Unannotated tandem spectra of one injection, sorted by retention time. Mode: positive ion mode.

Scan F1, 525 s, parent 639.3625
109.1010   6
148.9955   22
467.2538   4
491.3729   15
493.3826   4
513.3573   100
514.3610   33
515.3646   6
581.2444   7
581.3542   4
637.3047   4
639.3666   53

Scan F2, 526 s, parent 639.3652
109.1000   7
148.9961   28
337.0209   7
359.1232   4
393.0864   13
467.2501   4
491.3694   10
492.3747   6
493.3773   4
513.3552   100
514.3563   26
515.3568   5
525.1833   13
531.3629   9
541.3911   4
552.2767   6
553.2768   3
581.2442   29
582.2518   7
637.3058   8
639.3628   53

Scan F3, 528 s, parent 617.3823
95.0833   3
109.1004   21
137.0976   3
155.1058   13
173.1179   6
183.0426   8
229.1411   9
263.2337   8
290.9282   3
337.2729   8
393.9710   12
395.9713   4
413.9726   6
415.9734   9
455.9854   9
475.9935   11
477.9901   22
491.3736   100
492.3753   39
493.3803   6
519.4036   6
539.2411   75
540.0070   51
540.2463   27
541.2324   3
558.0179   18

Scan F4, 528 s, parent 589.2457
431.1861   3
447.2174   9
459.2185   4
460.2234   13
461.2317   10
462.2497   3
488.2551   3
492.2585   6
493.2594   3
505.2232   14
520.2480   4
529.2153   4
530.2269   8
532.2505   3
533.1814   7
533.2557   100
534.2573   20
561.2356   4
564.2413   8
565.2837   8
589.2446   51

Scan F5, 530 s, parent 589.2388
529.2212   10
531.2324   9
533.2625   34
589.2449   100

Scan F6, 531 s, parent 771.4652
184.0762   2
195.0004   2
254.8236   3
275.1634   4
277.1806   3
336.2556   3
493.2366   9
494.2463   2
519.2957   11
520.2915   4
611.4348   3
771.4673   100

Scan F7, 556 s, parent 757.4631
111.0439   4
135.1173   3
137.0595   22
183.0402   6
184.0734   40
231.1762   6
249.1843   17
277.1794   94
278.1827   15
295.1918   5
337.2712   8
338.2799   4
351.2151   7
575.5073   3
613.4474   100
614.3867   5
614.4503   45
615.4554   11
631.4548   9
632.4631   5
637.3514   3

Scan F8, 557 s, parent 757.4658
111.0423   5
135.1179   3
137.0594   27
183.0408   6
184.0731   24
231.1739   8
249.1835   15
250.1841   3
277.1789   100
278.1819   18
295.1938   6
337.2716   7
338.2767   4
351.2173   14
613.4476   99
614.4510   40
615.4545   8
631.4588   7
632.4570   3

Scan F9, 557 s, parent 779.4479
148.9973   3
184.0699   4
277.1794   6
317.1744   4
335.1837   5
351.2116   3
373.1930   5
439.2374   3
499.2039   3
615.4612   3
637.3486   3
653.2966   3
653.4395   82
654.4384   30
655.4501   7
671.4514   6
672.4603   4
779.4475   100

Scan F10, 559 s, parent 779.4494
184.0738   6
277.1825   7
317.1758   7
335.1849   4
351.2131   3
439.2254   6
467.2615   4
499.2064   8
595.4734   4
615.4504   4
637.3532   5
653.4362   100
654.4468   43
655.4467   10
671.4517   8
672.4489   3
779.4476   92

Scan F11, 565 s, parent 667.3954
148.9969   45
167.0086   6
387.1540   5
467.2566   4
485.2605   6
519.4092   8
520.4116   10
521.4156   7
521.4603   5
525.4093   5
541.3874   100
542.3879   39
543.3903   8
559.3890   8
622.0249   42
623.0310   5
665.3734   5
667.3939   90

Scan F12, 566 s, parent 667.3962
148.9984   43
167.0068   4
387.1562   12
467.2538   7
519.4069   5
520.4099   6
521.4189   4
541.3879   100
542.3939   32
543.3972   14
559.3952   9
560.3983   4
571.4609   5
622.0323   30
667.3977   86

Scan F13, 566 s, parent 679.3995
148.9973   26
149.1318   5
239.2393   4
399.1529   4
417.1827   4
505.3923   14
551.4938   12
552.4944   5
553.3867   100
554.3915   44
555.3837   6
557.3857   5
571.3904   7
573.2485   5
679.3953   66

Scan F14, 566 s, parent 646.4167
81.0701   5
95.0867   6
109.1015   3
121.1008   3
123.1181   5
135.1188   4
137.1313   5
147.1176   6
163.1482   3
165.1271   4
183.0413   15
183.1382   3
201.0524   4
257.1754   10
263.2330   7
337.2729   7
338.2796   3
519.4040   100
520.4091   31
521.4122   5
521.4533   5
522.4628   3
525.4133   3

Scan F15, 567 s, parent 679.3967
148.9971   19
531.4028   9
551.5060   8
552.5101   6
553.3846   100
554.3355   5
554.3875   31
571.3849   5
679.3973   50

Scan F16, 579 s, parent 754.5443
184.0721   3
574.4840   1
613.4477   1
754.5454   100

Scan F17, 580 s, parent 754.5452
184.0721   3
574.4799   1
754.5455   100

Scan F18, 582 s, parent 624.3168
540.0076   9
558.0159   3
561.2861   24
562.2900   11
593.2755   4
621.3075   100
622.0292   90
622.3112   49

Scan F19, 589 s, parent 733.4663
137.0592   29
183.0416   6
184.0732   13
203.1814   6
231.1758   7
249.1841   17
250.1874   3
277.1800   100
278.1829   21
295.1890   6
313.2744   9
351.2153   10
589.4481   89
590.4512   43
591.4549   8
607.4014   3
607.4631   7
608.4600   3

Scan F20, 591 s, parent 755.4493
137.0593   4
183.0424   4
184.0728   100
185.0762   4
249.1485   7
249.1834   3
261.2242   4
277.1739   3
295.2287   4
311.2577   12
312.2610   7
313.2626   3
335.2607   11
336.2601   6
373.1989   4
479.2697   4
519.2929   3
573.4874   8
585.4086   6
629.4384   54
629.5416   3
630.4451   26
631.4494   10
647.4565   4
648.4551   3
755.4454   57

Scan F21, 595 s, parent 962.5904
335.2552   1
681.3455   5
682.3490   2
683.3600   5
684.3643   2
799.5353   1
962.5914   100

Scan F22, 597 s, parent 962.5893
335.2646   1
336.2480   1
681.3548   6
682.3464   2
683.3577   7
684.3668   2
799.5372   2
959.5615   1
960.5740   1
960.6708   1
962.5898   100

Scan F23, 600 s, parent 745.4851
95.0869   2
121.0988   3
148.9969   19
195.0027   4
265.2503   2
301.2140   3
465.2410   3
469.2753   3
487.2159   2
491.2598   14
492.2719   4
495.2917   9
495.4084   3
550.5175   2
551.5104   2
573.4883   6
574.4926   3
575.5015   2
599.5056   12
600.5063   4
602.5287   2
617.4573   2
621.4878   15
622.4902   5
743.4601   15
745.4877   100

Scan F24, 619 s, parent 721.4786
85.1023   4
95.0862   4
121.1008   5
148.9968   100
183.0417   5
239.2395   4
261.2194   6
263.2386   5
285.2437   10
335.2560   7
461.2604   7
465.2415   14
467.2556   6
545.4561   6
573.4850   25
574.4933   14
575.5028   25
576.5107   7
577.5154   9
578.5203   7
592.4871   18
593.4954   9
595.4691   72
596.4695   29
597.4816   27
598.4991   5
599.5042   43
600.5112   11
601.5172   5
615.4940   4
621.4837   17
622.4892   9
718.4286   4
719.4545   13
721.4822   72

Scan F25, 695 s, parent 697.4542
80.9482   32
82.9473   5
148.9967   13
313.2768   4
573.4898   8
639.4965   100
640.4962   36
641.4976   9
695.5497   5

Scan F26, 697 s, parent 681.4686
613.4819   100
614.4865   39
615.4850   12

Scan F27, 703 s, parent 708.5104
439.2066   9
495.2665   55
496.2702   21
551.3292   88
552.3331   31
553.3337   7
607.3923   99
608.3988   49
609.3983   11
663.4551   100
664.4586   53
665.4622   13
708.5057   5

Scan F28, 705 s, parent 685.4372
685.4371   100

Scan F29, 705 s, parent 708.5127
439.2043   10
440.2084   3
495.2674   64
496.2702   20
497.2694   4
551.3289   90
552.3335   36
553.3360   8
607.3920   100
608.3963   41
609.3995   8
663.4551   92
664.4592   46
665.4606   11

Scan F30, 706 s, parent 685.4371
685.4370   100

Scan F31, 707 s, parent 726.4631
685.4373   100
686.4400   50
687.4432   11

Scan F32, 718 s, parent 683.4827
615.4966   100
616.5021   40
617.4926   6

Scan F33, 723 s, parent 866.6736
593.2698   2
615.4997   2
863.4785   3
864.4883   2
866.6705   100

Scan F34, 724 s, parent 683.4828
90.9768   3
615.4976   100
616.4991   48
617.5035   11

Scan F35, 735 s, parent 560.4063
516.4163   5
517.4161   4
560.4063   100

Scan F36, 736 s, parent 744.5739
560.4058   3
676.5852   100
677.5873   41
678.5938   9
741.4402   4

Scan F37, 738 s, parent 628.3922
158.9587   5
226.9515   10
560.4064   100
560.4763   5
561.4086   29
562.4146   10

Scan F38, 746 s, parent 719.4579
95.0870   7
120.9671   9
148.9967   42
170.9793   7
299.1953   7
301.2111   8
415.2236   5
441.2364   9
443.2517   8
463.2198   17
464.2210   6
465.2318   6
573.4886   5
575.5038   10
593.4637   6
595.4633   13
596.4733   8
597.4879   40
598.4865   13
619.4694   34
620.4758   19
621.4734   8
717.4460   60
719.4601   100

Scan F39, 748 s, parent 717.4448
120.9677   12
148.9989   23
170.9793   13
299.1945   7
301.2127   9
441.2339   11
443.2508   15
463.2278   16
464.2204   8
465.2553   9
573.4825   7
576.5089   6
578.4945   8
595.4739   8
597.4930   29
598.4951   23
599.4979   8
619.4693   33
620.4730   18
715.4249   13
717.4490   100

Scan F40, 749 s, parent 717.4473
120.9650   10
148.9957   24
170.9767   16
226.9507   13
299.1970   15
441.2393   39
443.2737   10
463.2202   31
573.4932   17
575.5100   15
578.5003   10
595.4740   13
597.4899   48
598.5013   20
599.4996   11
619.4714   51
620.4703   28
715.4194   12
717.4423   100

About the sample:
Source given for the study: food metagenome
MS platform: maXis
This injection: extract: ethanol; material: food and beverage; method: C18 RP-UHPLC, Bruker maXis Impact Q-TOF, positive mode LC-MS/MS
Title: Global Foodomics dataset 3500
